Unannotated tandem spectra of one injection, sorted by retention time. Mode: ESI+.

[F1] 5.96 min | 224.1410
strong (>30%): 165.055 93.070
medium (5-30%): 121.065 101.950 166.058 79.054 119.049 100.113 143.121 58.066

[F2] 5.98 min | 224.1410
strong (>30%): 165.055 93.071
medium (5-30%): 121.066 101.951 166.057 79.054 100.112
weak (<5%): 142.978

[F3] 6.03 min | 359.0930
strong (>30%): 344.048 328.054 261.146
medium (5-30%): 93.069 263.167 313.185 217.090 319.195 105.070 258.869 163.152 321.013 298.041 289.741

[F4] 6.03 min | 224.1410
strong (>30%): 165.056 93.069
medium (5-30%): 121.065 101.951 166.059 100.114
weak (<5%): 79.055 119.049

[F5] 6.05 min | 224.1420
strong (>30%): 165.055 121.066
medium (5-30%): 93.070 101.951 166.061 79.055 100.111 91.055
weak (<5%): 60.080 119.050

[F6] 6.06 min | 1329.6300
strong (>30%): 625.159 727.419 728.413
medium (5-30%): 626.166 627.169 729.412 344.070

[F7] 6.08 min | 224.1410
strong (>30%): 165.055 121.065
medium (5-30%): 93.071 101.951 166.059 79.055
weak (<5%): 60.081

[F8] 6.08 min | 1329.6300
strong (>30%): 625.159 727.405
medium (5-30%): 727.444 728.423 553.386 626.164 417.310 405.326 1327.629 505.366 435.319 449.125 627.168 710.502

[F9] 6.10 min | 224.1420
strong (>30%): 165.055 93.070
medium (5-30%): 121.066 101.952 166.061 79.055 100.113
weak (<5%): 91.055

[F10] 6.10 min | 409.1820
strong (>30%): 269.225 289.101 191.106 193.080 391.337 217.023 155.109 351.262 253.198 167.107 213.018 230.057 197.092 285.852

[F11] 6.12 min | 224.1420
strong (>30%): 165.054
medium (5-30%): 93.071 121.065 101.949 166.061 100.112 119.050
weak (<5%): 79.053 143.115 182.962

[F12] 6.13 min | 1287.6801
strong (>30%): 553.394 435.327 503.381 453.331 554.388 535.378 455.333
medium (5-30%): 1245.525 111.044 521.402 141.017 417.318 419.328 401.315

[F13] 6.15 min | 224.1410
strong (>30%): 165.055 93.071
medium (5-30%): 121.065 101.951 79.055 166.058
weak (<5%): 60.082 100.112 119.051

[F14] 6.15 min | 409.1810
strong (>30%): 340.194 365.280 145.103 184.080 159.113 393.290 107.087 179.059 371.156 85.102 289.106 142.098 279.092 286.086

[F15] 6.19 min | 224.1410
strong (>30%): 165.055
medium (5-30%): 93.070 121.065 101.951 166.059 100.113 79.055
weak (<5%): 119.049

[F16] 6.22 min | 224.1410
strong (>30%): 165.055
medium (5-30%): 93.070 121.065 101.951 79.054 166.059 100.113
weak (<5%): 142.977

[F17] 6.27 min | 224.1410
strong (>30%): 165.056 93.070
medium (5-30%): 121.066 101.951 166.058 79.056 100.112

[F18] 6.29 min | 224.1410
strong (>30%): 165.055 93.070
medium (5-30%): 121.066 101.950 166.058 79.054 100.111
weak (<5%): 119.053 91.053 122.071

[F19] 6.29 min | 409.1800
strong (>30%): 184.069 371.162 370.155 393.719 369.151 291.088 257.163 373.090 187.119 352.146 369.172 80.058 253.201 133.089

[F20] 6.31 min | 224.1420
strong (>30%): 165.056 93.071
medium (5-30%): 101.951 121.066 166.061 79.055

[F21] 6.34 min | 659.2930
strong (>30%): 537.131 283.152
medium (5-30%): 335.251 315.179 538.143 207.097 335.022 521.344 336.262 184.071 173.132 335.273 377.041 536.009

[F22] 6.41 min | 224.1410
strong (>30%): 165.055 121.064
medium (5-30%): 93.069 101.951 166.059 79.055 100.113
weak (<5%): 119.053

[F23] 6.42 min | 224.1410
strong (>30%): 165.054 121.065 93.070
medium (5-30%): 101.950 79.055 166.059 58.066 91.053
weak (<5%): 119.048

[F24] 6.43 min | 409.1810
strong (>30%): 310.275 173.130 192.150 369.162
medium (5-30%): 395.298 290.111 359.241 147.086 141.077 233.180 363.157 369.182 327.211 352.311

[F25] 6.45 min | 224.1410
strong (>30%): 165.055 93.070 121.065
medium (5-30%): 101.951 166.056 79.055
weak (<5%): 58.066 100.113 119.051

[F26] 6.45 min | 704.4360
strong (>30%): 184.074
medium (5-30%): 688.416 690.430 315.202 659.127
weak (<5%): 191.176 687.423

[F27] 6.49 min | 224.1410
strong (>30%): 165.055 93.070 121.066
medium (5-30%): 101.950 79.054 166.060 119.050 100.112 94.075
weak (<5%): 91.057 142.974

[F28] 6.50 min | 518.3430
strong (>30%): 184.074 259.206 245.139 333.242
medium (5-30%): 241.195 171.101 227.127 503.336 161.133 125.095 147.116 277.217 185.081 231.210

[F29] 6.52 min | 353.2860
strong (>30%): 261.221
medium (5-30%): 262.225 243.211 135.118 95.086 121.101 149.133 123.117 81.070 173.133 109.102 163.149 161.131 335.256

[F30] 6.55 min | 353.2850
strong (>30%): 261.221
medium (5-30%): 123.119 159.120 121.104 262.218 243.213 147.120 109.104 81.069 163.147 149.138 107.087 277.220 95.087

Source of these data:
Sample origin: Camellia sinensis
Material: green tea
Project: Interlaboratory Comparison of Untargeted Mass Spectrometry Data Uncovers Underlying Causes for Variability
